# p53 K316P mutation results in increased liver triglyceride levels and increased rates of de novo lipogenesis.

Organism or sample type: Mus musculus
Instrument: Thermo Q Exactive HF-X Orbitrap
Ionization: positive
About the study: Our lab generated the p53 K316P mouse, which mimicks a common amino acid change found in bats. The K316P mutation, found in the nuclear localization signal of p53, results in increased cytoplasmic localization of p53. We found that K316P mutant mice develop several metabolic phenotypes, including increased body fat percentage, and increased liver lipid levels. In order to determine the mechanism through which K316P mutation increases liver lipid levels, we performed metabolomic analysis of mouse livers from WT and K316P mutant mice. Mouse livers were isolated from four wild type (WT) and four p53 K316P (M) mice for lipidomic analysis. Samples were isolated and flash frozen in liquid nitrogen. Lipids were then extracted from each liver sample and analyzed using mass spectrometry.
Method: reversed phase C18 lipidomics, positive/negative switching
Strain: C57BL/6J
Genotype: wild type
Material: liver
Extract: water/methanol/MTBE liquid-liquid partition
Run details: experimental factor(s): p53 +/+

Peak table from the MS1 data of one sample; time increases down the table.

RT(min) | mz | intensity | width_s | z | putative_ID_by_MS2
9.58 | 1570.0853 | 1.3e8 | 5 | 1 |
9.58 | 786.5045 | 5.0e7 | 6 | 1 |
9.58 | 818.5681 | 4.2e7 | 6 | 1 | C45H82NNaO8P+
9.60 | 623.5033 | 1.4e9 | 6 | 1 |
9.60 | 706.5380 | 1.0e8 | 5 | 1 | C38H77NO8P+
9.60 | 651.5331 | 4.9e7 | 5 | - |
9.62 | 764.5223 | 2.6e9 | 8 | 1 |
9.62 | 1528.0386 | 9.7e8 | 6 | 1 |
9.65 | 1546.0856 | 4.5e8 | 6 | 1 |
9.65 | 1554.0537 | 1.6e8 | 8 | 1 |
9.67 | 782.5694 | 1.0e10 | 10 | 1 |
9.69 | 1564.1327 | 2.3e9 | 8 | 1 |
9.69 | 790.5377 | 3.4e8 | 10 | 1 | C45H77NO8P+
9.69 | 1572.1008 | 1.7e8 | 8 | 1 |
9.69 | 649.5188 | 1.2e8 | 11 | 1 |
9.69 | 1514.1159 | 7.8e7 | 9 | 1 |
9.71 | 1590.1480 | 8.7e8 | 8 | 1 |
9.73 | 808.5850 | 3.2e9 | 6 | 1 |
9.73 | 703.5746 | 4.9e8 | 6 | 1 |
9.73 | 732.5536 | 1.9e8 | 10 | 1 |
9.73 | 1616.1636 | 1.8e8 | 5 | 1 |
9.73 | 1485.1382 | 1.4e8 | 5 | 1 |
9.73 | 1511.1540 | 4.7e7 | 5 | 1 |
9.75 | 738.6466 | 6.1e7 | 5 | 1 |
9.77 | 1540.1322 | 7.6e8 | 5 | 1 |
9.77 | 834.6004 | 2.7e8 | 6 | 1 |
9.77 | 836.5433 | 1.1e8 | 5 | 1 | PS 40:6, C46H78NO10P [M+H]+
9.77 | 651.5337 | 6.7e7 | 6 | 1 |
9.77 | 1522.0805 | 4.9e7 | 6 | 1 |
9.77 | 1461.1374 | 4.4e7 | 5 | 1 |
9.77 | 1490.1159 | 4.0e7 | 6 | 1 |
9.81 | 820.5844 | 7.9e7 | 13 | 1 | C47H83NO8P+
9.84 | 758.5695 | 1.3e10 | 10 | 1 | C42H81NO8P+
9.84 | 1516.1329 | 4.4e9 | 8 | 1 |
9.84 | 627.5346 | 3.9e8 | 9 | 1 |
9.84 | 1645.1271 | 1.1e8 | 5 | 1 |
9.84 | 887.5637 | 5.6e7 | 8 | 1 |
9.84 | 904.5911 | 4.5e7 | 8 | 1 |
9.86 | 1542.1465 | 8.8e8 | 9 | 1 |
9.88 | 1498.0865 | 2.3e8 | 6 | 1 |
9.88 | 1627.0803 | 5.4e7 | 6 | 1 |
9.90 | 740.5228 | 9.3e8 | 6 | 1 | C41H75NO8P+
9.90 | 1480.0397 | 2.1e8 | 6 | 1 |
9.92 | 599.5037 | 5.4e8 | 6 | 1 |
9.92 | 1506.0552 | 4.5e8 | 5 | 1 |
9.92 | 1524.1013 | 1.9e8 | 8 | 1 |
9.92 | 792.5907 | 4.9e7 | 6 | 1 | PC O-38:6, C46H82NO7P [M+H]+
9.94 | 766.5381 | 1.2e9 | 6 | 1 | PE 38:5, C43H76NO8P [M+H]+
9.94 | 625.5193 | 6.4e8 | 6 | 1 | C41H69O4+
9.94 | 1532.0703 | 2.5e8 | 6 | 1 |
9.94 | 577.5195 | 7.8e7 | 6 | 1 | C37H69O4+
9.94 | 818.6063 | 3.9e7 | 6 | 1 |
9.96 | 808.5850 | 1.5e9 | 6 | 1 |
9.96 | 1567.1521 | 2.0e8 | 9 | - |
9.96 | 1550.1198 | 6.0e7 | 10 | 1 |
9.96 | 1578.0623 | 3.6e7 | 6 | 1 |
9.98 | 1592.1639 | 2.1e8 | 6 | 1 |
9.98 | 603.5346 | 1.4e8 | 8 | 1 |
9.98 | 792.5532 | 6.1e7 | 6 | 1 |
10.00 | 1568.1632 | 6.8e8 | 6 | 1 |
10.00 | 812.5439 | 2.2e8 | 14 | 1 | C44H79NO10P+
10.02 | 784.5852 | 6.6e9 | 8 | 1 |
10.02 | 748.5279 | 1.0e8 | 8 | 1 |
10.04 | 716.5226 | 8.6e8 | 6 | 1 | PE 34:2, C39H74NO8P [M+H]+
10.04 | 575.5036 | 7.3e8 | 6 | 1 | C37H67O4+
10.04 | 1432.0392 | 2.1e8 | 6 | 1 |
10.04 | 753.6135 | 1.7e8 | 6 | 1 |
10.04 | 766.5750 | 1.3e8 | 8 | 1 | C44H81NO7P+
10.04 | 1500.1012 | 1.2e8 | 8 | 1 |
10.04 | 705.5904 | 8.1e7 | 8 | 1 | SM 34:0;O2, C39H81N2O6P [M+H]+
10.04 | 720.5541 | 7.8e7 | 8 | 1 |
10.04 | 1527.1214 | 6.6e7 | 6 | - |
10.04 | 778.5386 | 5.2e7 | 8 | 1 |
10.04 | 1528.0471 | 4.7e7 | 8 | 1 |
10.07 | 1458.0547 | 2.7e8 | 5 | 1 |
10.07 | 1580.1687 | 1.1e8 | 10 | 1 |
10.07 | 513.5376 | 5.1e7 | 6 | 1 |
10.09 | 796.5851 | 1.5e9 | 6 | 1 | C45H83NO8P+
10.09 | 742.5384 | 7.9e8 | 6 | 1 | PE 36:3, C41H76NO8P [M+H]+
10.09 | 601.5194 | 5.2e8 | 6 | 1 | C39H69O4+
10.09 | 746.5698 | 2.7e8 | 8 | 1 |
10.09 | 1484.0683 | 1.3e8 | 6 | 1 |
10.09 | 822.6006 | 8.5e7 | 6 | 1 | C47H85NO8P+
10.09 | 1483.0583 | 5.5e7 | 10 | - |
10.09 | 1554.1550 | 4.5e7 | 8 | 1 |
10.09 | 1530.1542 | 3.7e7 | 6 | 1 |
10.09 | 682.5403 | 3.6e7 | 6 | 1 |
10.11 | 806.5695 | 9.8e7 | 18 | 1 |
10.11 | 1509.0734 | 5.6e7 | 6 | 1 |
10.13 | 629.5507 | 2.6e8 | 6 | 1 |
10.13 | 717.5901 | 6.6e7 | 5 | 1 | C40H81N2O6P [M+H]+
10.15 | 794.6062 | 6.4e8 | 5 | 1 | PC O-38:5, C46H84NO7P [M+H]+
10.15 | 768.5901 | 5.0e8 | 5 | 1 | PC O-36:4, C44H82NO7P [M+H]+
10.15 | 860.6168 | 3.7e8 | 6 | 1 |
10.15 | 820.6218 | 3.5e7 | 6 | 1 | C48H86NO7P [M+H]+
10.17 | 1618.1807 | 1.7e8 | 8 | 1 |
10.17 | 1628.2022 | 8.0e7 | 5 | 1 |
10.17 | 1602.1822 | 6.6e7 | 4 | 1 |
10.17 | 1694.2134 | 5.1e7 | 6 | 1 |
10.17 | 1600.1344 | 4.8e7 | 6 | 1 |
10.21 | 834.6015 | 1.1e10 | 8 | 1 | C48H85NO8P+
10.21 | 1668.1967 | 1.5e9 | 6 | 1 |
10.21 | 1606.1810 | 2.7e8 | 6 | 1 |
10.21 | 1644.1966 | 1.3e8 | 9 | 1 |
10.21 | 856.5832 | 5.9e7 | 14 | - |
10.21 | 1576.1345 | 4.3e7 | 9 | 1 |
10.23 | 772.5853 | 8.1e8 | 9 | 1 | C43H83NO8P+
10.25 | 768.5532 | 8.8e7 | 8 | 1 |
10.25 | 1558.1211 | 7.0e7 | 6 | 1 |
10.28 | 724.5276 | 4.2e8 | 5 | 1 | C41H75NO7P+
10.28 | 754.5381 | 2.1e8 | 5 | 1 |
10.28 | 750.5429 | 1.8e8 | 8 | 1 |
10.28 | 613.5191 | 1.1e8 | 5 | 1 | C40H69O4+
10.28 | 583.5086 | 5.4e7 | 5 | 1 | C39H67O3+
10.28 | 1478.0590 | 3.8e7 | 5 | 1 |
10.28 | 1448.0497 | 3.7e7 | 5 | 1 |
10.32 | 663.4538 | 6.7e8 | 5 | 1 | Tris(2,4-di-tert-butylphenyl)phosphate, C42H63O4P [M+H]+
10.32 | 744.5902 | 2.5e8 | 6 | 1 |
10.32 | 764.5740 | 1.4e8 | 5 | 1 |
10.32 | 607.3913 | 1.3e8 | 5 | 1 |
10.32 | 770.6055 | 9.9e7 | 6 | 1 |
10.32 | 806.5696 | 8.6e7 | 9 | 1 |
10.32 | 820.5843 | 5.6e7 | 5 | 1 | C47H83NO8P+
10.32 | 551.3287 | 5.5e7 | 5 | 1 |
10.32 | 822.6000 | 4.6e7 | 8 | 1 |
10.32 | 658.5409 | 4.5e7 | 5 | 1 | C41H68O5 [M+NH4]+
10.32 | 495.2660 | 4.2e7 | 5 | 1 |
10.32 | 641.5141 | 3.9e7 | 5 | 1 |
10.32 | 857.5869 | 3.5e7 | 14 | 1 |
10.34 | 828.6117 | 1.5e8 | 5 | 1 | C46H87NO9P+
10.34 | 854.6272 | 1.1e8 | 5 | 1 |
10.36 | 818.5693 | 8.0e7 | 5 | 1 |
10.36 | 799.6042 | 6.9e7 | 11 | 1 |
10.36 | 1568.1677 | 4.4e7 | 10 | 1 |
10.38 | 734.5694 | 2.1e9 | 6 | 1 |
10.38 | 792.5539 | 1.6e9 | 5 | 1 | PE 40:6, C45H78NO8P [M+H]+
10.38 | 651.5348 | 6.5e8 | 6 | 1 |
10.38 | 1584.1010 | 3.0e8 | 5 | 1 |
10.38 | 1468.1325 | 1.0e8 | 6 | 1 |
10.38 | 1552.1325 | 1.0e8 | 8 | 1 |
10.38 | 838.6224 | 8.8e7 | 8 | 1 |
10.38 | 1526.1158 | 7.4e7 | 6 | 1 |
10.40 | 1544.1643 | 6.7e8 | 6 | 1 |
10.40 | 1494.1483 | 2.8e8 | 9 | 1 |
10.40 | 1602.1481 | 2.6e8 | 6 | 1 |
10.40 | 1646.2103 | 1.1e8 | 8 | 1 |
10.42 | 810.6009 | 1.1e10 | 9 | 1 | C46H84NO8P [M+H]+
10.42 | 1620.1958 | 1.7e9 | 6 | 1 |
10.44 | 1570.1797 | 1.6e9 | 8 | 1 |
10.44 | 1520.1638 | 4.2e8 | 8 | 1 |
10.47 | 760.5851 | 4.8e9 | 12 | 1 | C42H82NO8P [M+H]+
10.49 | 832.5827 | 4.8e7 | 15 | 1 | C46H84NO8P [M+Na]+
10.51 | 1596.1947 | 5.4e8 | 6 | 1 |
10.51 | 813.6132 | 4.0e8 | 13 | 1 |
10.51 | 1546.1753 | 3.6e8 | 13 | 1 |
10.51 | 731.6059 | 2.8e8 | 5 | 1 | SM 36:1;O2, C41H83N2O6P [M+H]+
10.51 | 617.5137 | 9.1e7 | 5 | 1 |
10.51 | 337.2735 | 7.0e7 | 5 | 1 |
10.51 | 634.5405 | 7.0e7 | 5 | 1 |
10.51 | 599.5035 | 6.0e7 | 5 | 1 |
10.51 | 818.6060 | 4.2e7 | 5 | - | PC O-40:7, C48H84NO7P [M+H]+
10.53 | 848.6157 | 9.2e7 | 6 | 1 | C49H87NO8P+
10.53 | 808.5833 | 6.5e7 | 6 | 1 |
10.53 | 1517.2016 | 4.9e7 | 5 | 1 |
10.57 | 786.6008 | 1.5e10 | 8 | 1 | PC 36:2, C44H84NO8P [M+H]+
10.57 | 1572.1956 | 3.6e9 | 6 | 1 |
10.59 | 1554.1483 | 6.0e8 | 6 | 1 |
10.62 | 794.5694 | 7.9e7 | 9 | 1 |
10.64 | 768.5539 | 4.1e9 | 6 | 1 |
10.64 | 1536.1018 | 2.8e9 | 6 | 1 |
10.64 | 627.5347 | 2.2e9 | 6 | 1 |
10.64 | 1562.1158 | 8.8e7 | 6 | 1 |
10.64 | 341.3050 | 4.5e7 | 8 | 1 |
10.64 | 653.5507 | 4.2e7 | 9 | 1 |
10.66 | 1486.0861 | 7.5e7 | 6 | 1 |
10.66 | 820.6215 | 4.8e7 | 6 | 1 |
10.66 | 577.5193 | 4.2e7 | 8 | 1 | C37H69O4+
10.66 | 718.5377 | 4.1e7 | 8 | 1 | PE 34:1, C39H76NO8P [M+H]+
10.68 | 658.5406 | 6.6e7 | 5 | 1 |
10.68 | 641.5142 | 6.3e7 | 5 | 1 |
10.68 | 796.6208 | 5.4e7 | 6 | 1 |
10.68 | 809.6527 | 5.2e7 | 5 | - |
10.68 | 790.5359 | 4.9e7 | 8 | 1 |
10.68 | 313.2736 | 4.6e7 | 5 | 1 |
10.70 | 836.6165 | 8.2e8 | 6 | 1 |
10.70 | 1580.1653 | 1.4e8 | 6 | 1 |
10.70 | 1622.2112 | 7.4e7 | 6 | 1 |
10.70 | 537.5358 | 5.1e7 | 5 | 1 |
10.72 | 812.6173 | 6.2e9 | 6 | 1 | PC 38:3, C46H86NO8P [M+H]+
10.72 | 1624.2275 | 4.1e8 | 6 | 1 |
10.72 | 1598.2117 | 2.7e8 | 6 | 1 |
10.72 | 834.6005 | 6.6e7 | 23 | - | C46H86NNaO8P+
10.72 | 1648.2271 | 6.1e7 | 6 | 1 |
10.74 | 1557.1695 | 1.5e8 | 6 | 1 |
10.74 | 776.5599 | 1.3e8 | 8 | 1 | C45H79NO7P+
10.74 | 806.5697 | 4.8e7 | 23 | 1 | C46H81NO8P+
10.76 | 744.5546 | 1.8e9 | 6 | 1 |
10.76 | 603.5354 | 1.4e9 | 6 | 1 |
10.76 | 1488.1028 | 6.8e8 | 6 | 1 |
10.76 | 1512.1025 | 2.9e8 | 8 | 1 |
10.76 | 748.5854 | 1.6e8 | 6 | 1 | C41H82NO8P [M+H]+
10.76 | 794.6070 | 8.1e7 | 8 | 1 | PC O-38:5, C46H84NO7P [M+H]+
10.76 | 1496.1071 | 6.0e7 | 6 | 1 |
10.76 | 1520.1051 | 5.8e7 | 6 | 1 |
10.76 | 1636.2289 | 5.8e7 | 5 | 1 |
10.76 | 1530.1490 | 4.6e7 | 8 | 1 |
10.76 | 1568.1650 | 3.6e7 | 6 | 1 |
10.79 | 824.6169 | 9.6e8 | 6 | 1 | C47H87NO8P+
10.79 | 774.6014 | 3.7e8 | 6 | 1 |
10.79 | 752.5593 | 1.2e8 | 6 | 1 |
10.79 | 718.5744 | 9.1e7 | 6 | 1 | PC O-32:1, C40H80NO7P [M+H]+
10.79 | 766.5369 | 5.5e7 | 8 | 1 |
10.81 | 733.6222 | 5.8e7 | 6 | 1 | SM 36:0;O2, C41H85N2O6P [M+H]+
10.83 | 888.6482 | 4.0e7 | 6 | 1 |
10.85 | 746.6056 | 8.2e8 | 6 | 1 |
10.85 | 822.6377 | 5.0e7 | 6 | 1 | C48H88NO7P [M+H]+
10.87 | 720.5904 | 4.9e8 | 6 | 1 | PC O-32:0, C40H82NO7P [M+H]+
10.87 | 796.6216 | 3.1e8 | 6 | 1 |
10.87 | 794.5698 | 1.7e8 | 7 | 1 |
10.87 | 745.6211 | 8.6e7 | 7 | - |
10.87 | 653.5506 | 7.5e7 | 7 | 1 |
10.87 | 1482.9051 | 4.1e7 | 7 | 1 |
10.89 | 862.6324 | 9.6e8 | 7 | 1 | C50H88NO8P [M+H]+
10.89 | 804.6265 | 4.3e7 | 7 | 1 |
10.92 | 800.6168 | 1.8e9 | 7 | 1 | C45H87NO8P+
10.92 | 838.6322 | 8.6e8 | 8 | 1 |
10.92 | 770.5694 | 4.7e8 | 6 | 1 |
10.92 | 629.5505 | 3.1e8 | 6 | 1 |
10.92 | 634.5407 | 1.3e8 | 6 | 1 |
10.92 | 617.5143 | 1.2e8 | 6 | 1 |
10.92 | 1540.1303 | 6.1e7 | 5 | 1 |
10.92 | 822.5983 | 5.5e7 | 8 | 1 |
10.92 | 766.6112 | 5.1e7 | 6 | 1 |
10.92 | 660.5563 | 4.8e7 | 6 | 1 |
10.92 | 643.5297 | 4.8e7 | 6 | 1 |
10.94 | 1456.8900 | 1.2e8 | 6 | 1 |
10.94 | 639.4962 | 1.1e8 | 6 | 1 |
10.94 | 536.6133 | 5.4e7 | 6 | 1 |
10.94 | 1552.1326 | 4.3e7 | 5 | 1 |
10.94 | 361.2738 | 4.3e7 | 8 | 1 | C23H37O3+
10.94 | 1478.8720 | 4.2e7 | 6 | 1 |
10.94 | 665.5120 | 4.1e7 | 8 | 1 |
10.96 | 782.5698 | 3.0e8 | 8 | 1 |
10.96 | 641.5507 | 1.4e8 | 5 | 1 |
10.96 | 758.5698 | 1.2e8 | 30 | 1 | PC 34:2, C42H80NO8P [M+H]+
10.96 | 778.5750 | 8.6e7 | 8 | 1 |
10.96 | 1522.1205 | 5.6e7 | 5 | 1 |
10.96 | 1534.1230 | 5.3e7 | 5 | 1 |
10.98 | 752.5593 | 5.4e8 | 7 | 1 |
10.98 | 1504.1119 | 5.5e7 | 5 | 1 |
10.98 | 774.5411 | 4.1e7 | 8 | 1 |
11.00 | 772.6215 | 3.0e8 | 5 | 1 | PC O-36:2, C44H86NO7P [M+H]+
11.00 | 856.6430 | 8.3e7 | 7 | 1 |
11.00 | 702.5432 | 3.8e7 | 7 | 1 | C39H77NO7P+
11.05 | 615.4962 | 2.5e8 | 7 | 1 |
11.05 | 864.6449 | 1.9e8 | 17 | 1 | C50H90NO8P [M+H]+
11.05 | 826.6324 | 1.4e8 | 5 | 1 |
11.07 | 575.5035 | 4.6e8 | 8 | 1 | C37H68O5 [M+H-H2O]+
11.07 | 337.2736 | 3.4e8 | 6 | 1 | C21H37O3+
11.07 | 610.5407 | 2.6e8 | 6 | 1 |
11.07 | 313.2736 | 2.3e8 | 6 | 1 | C19H37O3+
11.07 | 641.5118 | 1.0e8 | 7 | 1 |
11.07 | 820.5853 | 9.9e7 | 7 | 1 |
11.07 | 679.5664 | 4.2e7 | 7 | 1 |
11.09 | 762.6009 | 2.3e9 | 6 | 1 | C42H85NO8P+
11.09 | 838.6321 | 2.0e9 | 6 | 1 |
11.09 | 601.5192 | 2.5e8 | 6 | 1 |
11.09 | 796.5848 | 2.3e8 | 8 | 1 | C45H83NO8P+
11.09 | 636.5563 | 1.6e8 | 6 | 1 | C39H70O5 [M+NH4]+
11.09 | 655.5660 | 1.3e8 | 8 | 1 | C43H75O4+
11.09 | 339.2895 | 1.3e8 | 6 | 1 |
11.09 | 784.5824 | 9.1e7 | 14 | 1 |
11.09 | 1600.2253 | 8.2e7 | 5 | 1 |
11.09 | 619.5299 | 7.0e7 | 6 | 1 |
11.09 | 1524.1966 | 6.3e7 | 6 | 1 |
11.09 | 860.6141 | 4.8e7 | 8 | 1 |
11.11 | 788.6167 | 5.6e9 | 8 | 1 | PC 36:1, C44H86NO8P [M+H]+
11.11 | 1576.2262 | 3.4e8 | 6 | 1 |
11.11 | 1550.2112 | 2.7e8 | 5 | 1 |
11.11 | 1626.2408 | 1.5e8 | 6 | 1 |
11.13 | 826.5727 | 3.5e7 | 6 | 1 | C44H86KNO8P+
11.15 | 1602.2388 | 1.1e8 | 10 | 1 |
11.17 | 833.6511 | 8.6e7 | 7 | 1 | C47H91N2O6P [M+Na]+
11.17 | 846.6372 | 5.7e7 | 5 | 1 | PC O-42:7, C50H88NO7P [M+H]+
11.20 | 811.6694 | 1.3e9 | 8 | 1 |
11.20 | 759.6377 | 1.1e9 | 7 | 1 | SM 38:1;O2, C43H87N2O6P [M+H]+
11.20 | 1626.3042 | 8.9e7 | 5 | 1 |
11.20 | 1599.2837 | 7.9e7 | 8 | 1 |
11.20 | 1570.3066 | 4.5e7 | 5 | 1 |
11.22 | 814.6326 | 3.2e9 | 8 | 1 | C46H88NO8P [M+H]+
11.22 | 785.6538 | 7.6e8 | 12 | 1 | SM 40:2;O2, C45H89N2O6P [M+H]+
11.22 | 1628.2567 | 1.9e8 | 5 | 1 |
11.22 | 1573.2677 | 1.1e8 | 8 | 1 |
11.22 | 781.6206 | 5.6e7 | 8 | 1 | C43H87N2O6P [M+Na]+
11.24 | 836.6145 | 1.3e8 | 9 | 1 |
11.24 | 807.6360 | 5.1e7 | 14 | 1 |
11.29 | 796.5860 | 3.7e8 | 6 | 1 | C45H83NO8P+
11.29 | 655.5667 | 1.9e8 | 6 | 1 |
11.29 | 746.5703 | 1.4e8 | 6 | 1 |
11.29 | 848.6538 | 1.1e8 | 6 | 1 |
11.29 | 610.5406 | 4.6e7 | 6 | 1 |
11.29 | 570.5479 | 4.6e7 | 5 | 1 |
11.29 | 818.5682 | 3.6e7 | 6 | 1 |
11.31 | 605.5512 | 1.3e8 | 6 | 1 |
11.31 | 824.6533 | 3.9e7 | 7 | 1 | PC O-40:4, C48H90NO7P [M+H]+
11.33 | 864.6480 | 3.9e7 | 7 | 1 | C50H90NO8P [M+H]+
11.35 | 691.5277 | 9.2e7 | 5 | 1 |
11.35 | 686.5723 | 5.6e7 | 5 | 1 |
11.35 | 669.5459 | 3.8e7 | 7 | 1 |
11.37 | 840.6483 | 2.6e8 | 7 | 1 |
11.40 | 772.5858 | 1.3e8 | 8 | 1 |
11.40 | 631.5665 | 9.2e7 | 8 | 1 | C41H75O4+
11.40 | 831.6955 | 9.1e7 | 7 | 1 |
11.40 | 866.6637 | 7.6e7 | 7 | 1 |
11.40 | 804.5906 | 7.6e7 | 7 | 1 | C47H83NO7P+
11.40 | 822.6387 | 6.1e7 | 4 | 1 | PC O-40:5, C48H88NO7P [M+H]+
11.42 | 565.5671 | 2.3e8 | 5 | 1 |
11.42 | 780.5907 | 1.6e8 | 5 | 1 |
11.42 | 802.6328 | 1.2e8 | 8 | 1 | PC 37:1, C45H88NO8P [M+H]+
11.42 | 776.6169 | 6.4e7 | 5 | 1 |
11.42 | 310.3105 | 4.1e7 | 5 | 1 |
11.42 | 282.2793 | 3.6e7 | 7 | 1 |
11.44 | 799.6697 | 5.9e8 | 10 | 1 | SM 41:2;O2, C46H91N2O6P [M+H]+
11.44 | 821.6515 | 1.1e8 | 8 | - | C46H91N2O6P [M+Na]+
11.44 | 813.6837 | 3.6e7 | 8 | 1 |
11.46 | 805.6796 | 9.1e7 | 7 | 1 |
11.46 | 761.6530 | 4.2e7 | 7 | 1 | SM 38:0;O2, C43H89N2O6P [M+H]+
11.49 | 824.6538 | 1.3e8 | 7 | 1 |
11.49 | 1484.9218 | 8.2e7 | 7 | 1 |
11.49 | 1506.9040 | 4.0e7 | 7 | 1 |
11.51 | 773.6542 | 9.2e8 | 7 | 1 |
11.51 | 748.6220 | 2.1e8 | 7 | 1 | PC O-34:0, C42H86NO7P [M+H]+
11.51 | 795.6364 | 1.5e8 | 5 | 1 | C44H89N2O6P [M+Na]+
11.51 | 890.6642 | 6.2e7 | 7 | 1 | C52H93NO8P+
11.51 | 828.6480 | 3.9e7 | 12 | 1 | C47H91NO8P+
11.55 | 746.6086 | 8.7e7 | 5 | 1 | PC O-34:1, C42H84NO7P [M+H]+
11.55 | 826.6650 | 3.6e7 | 9 | 1 |
11.58 | 667.5278 | 4.3e8 | 7 | 1 |
11.58 | 662.5725 | 2.8e8 | 7 | 1 |
11.58 | 645.5459 | 2.4e8 | 5 | 1 | C41H72O5 [M+H]+
11.58 | 341.3053 | 1.9e8 | 7 | 1 | C21H41O3+
11.58 | 627.5352 | 7.2e7 | 7 | 1 |
11.58 | 683.5015 | 6.5e7 | 7 | 1 |
11.58 | 361.2739 | 5.1e7 | 7 | 1 | C23H37O3+
11.58 | 564.6448 | 5.0e7 | 5 | 1 |
11.60 | 780.5907 | 1.4e8 | 5 | 1 | C45H83NO7P+
11.62 | 577.5196 | 3.0e8 | 7 | 1 |
11.62 | 617.5120 | 2.8e8 | 7 | 1 |
11.62 | 339.2896 | 2.5e8 | 7 | 1 | C21H39O3+
11.62 | 603.5352 | 1.7e8 | 8 | 1 | C39H71O4+
11.62 | 313.2738 | 1.2e8 | 7 | 1 | C19H37O3+
11.62 | 612.5567 | 1.0e8 | 5 | 1 | DG 34:1, C37H70O5 [M+NH4]+
11.62 | 800.6519 | 8.8e7 | 4 | 1 | PC O-38:2, C46H90NO7P [M+H]+
11.62 | 892.6796 | 6.0e7 | 7 | 1 | C52H95NO8P+
11.64 | 643.5276 | 1.7e8 | 7 | 1 |
11.64 | 638.5724 | 7.0e7 | 10 | 1 | DG 36:2, C39H72O5 [M+NH4]+
11.69 | 816.6483 | 4.8e8 | 7 | 1 | PC 38:1, C46H90NO8P [M+H]+
11.69 | 866.6639 | 1.9e8 | 5 | 1 |
11.69 | 838.6304 | 6.0e7 | 7 | 1 | C46H90NNaO8P+
11.71 | 835.6665 | 3.6e8 | 7 | 1 |
11.71 | 790.6326 | 2.5e8 | 5 | 1 | PC 36:0, C44H88NO8P [M+H]+
11.71 | 1630.3302 | 4.8e7 | 11 | 1 |
11.73 | 1626.3635 | 8.8e8 | 7 | 1 |
11.73 | 1648.3471 | 7.1e7 | 5 | 1 |
11.73 | 851.6396 | 5.2e7 | 7 | 1 | C47H93KN2O6P+
11.73 | 795.6737 | 4.6e7 | 7 | 1 |
11.76 | 813.6849 | 6.8e9 | 7 | 1 | SM 42:2;O2, C47H93N2O6P [M+H]+
11.76 | 819.6952 | 4.6e7 | 5 | 1 |
11.78 | 1622.3329 | 3.9e7 | 11 | 1 |
11.78 | 732.6144 | 3.9e7 | 5 | 1 |
11.80 | 1600.3469 | 6.2e8 | 7 | 1 |
11.80 | 842.6631 | 1.2e8 | 8 | 1 | PC 40:2, C48H92NO8P [M+H]+
11.82 | 787.6688 | 7.8e9 | 8 | 1 |
11.82 | 1574.3314 | 1.3e9 | 5 | 1 |
11.82 | 1596.3138 | 6.5e7 | 7 | 1 |
11.82 | 769.6584 | 5.9e7 | 8 | 1 |
11.82 | 628.6025 | 5.1e7 | 8 | 1 | Cer 42:3;O2, C42H79NO3 [M+H-H2O]+
11.87 | 809.6510 | 3.0e8 | 8 | 1 |
11.87 | 825.6237 | 5.0e7 | 8 | 1 |
11.87 | 774.6010 | 4.2e7 | 7 | 1 | C43H85NO8P+
11.87 | 576.5713 | 4.0e7 | 7 | 1 |
11.89 | 602.5873 | 9.9e7 | 7 | 1 |
11.91 | 792.6713 | 1.4e8 | 7 | 1 | C48H90NO7+
11.91 | 832.6640 | 1.2e8 | 5 | 1 |
11.91 | 630.6184 | 5.7e7 | 7 | 1 |
11.91 | 642.5800 | 3.6e7 | 5 | 1 |
11.96 | 766.6561 | 4.8e8 | 5 | 1 | C46H89NO8 [M+H-H2O]+
11.96 | 806.6486 | 3.8e8 | 5 | 1 |
11.96 | 604.6031 | 1.8e8 | 5 | 1 | Cer 40:1;O2, C40H79NO3 [M+H-H2O]+
11.96 | 784.6668 | 1.5e8 | 5 | 1 | HexCer 40:1;O2, C46H89NO8 [M+H]+
11.96 | 264.2687 | 4.9e7 | 7 | 1 |
11.96 | 822.6231 | 3.9e7 | 7 | 1 |
11.98 | 816.7027 | 1.0e8 | 7 | 1 |
12.00 | 269.2267 | 8.6e7 | 8 | 1 |
12.02 | 833.7116 | 1.6e8 | 7 | 1 |
12.02 | 790.6884 | 1.1e8 | 7 | 1 |
12.02 | 827.7016 | 7.9e7 | 7 | 1 |
12.02 | 811.6661 | 3.8e7 | 5 | 1 |
12.04 | 593.5989 | 6.8e7 | 5 | 1 |
12.04 | 749.5490 | 6.3e7 | 7 | 1 |
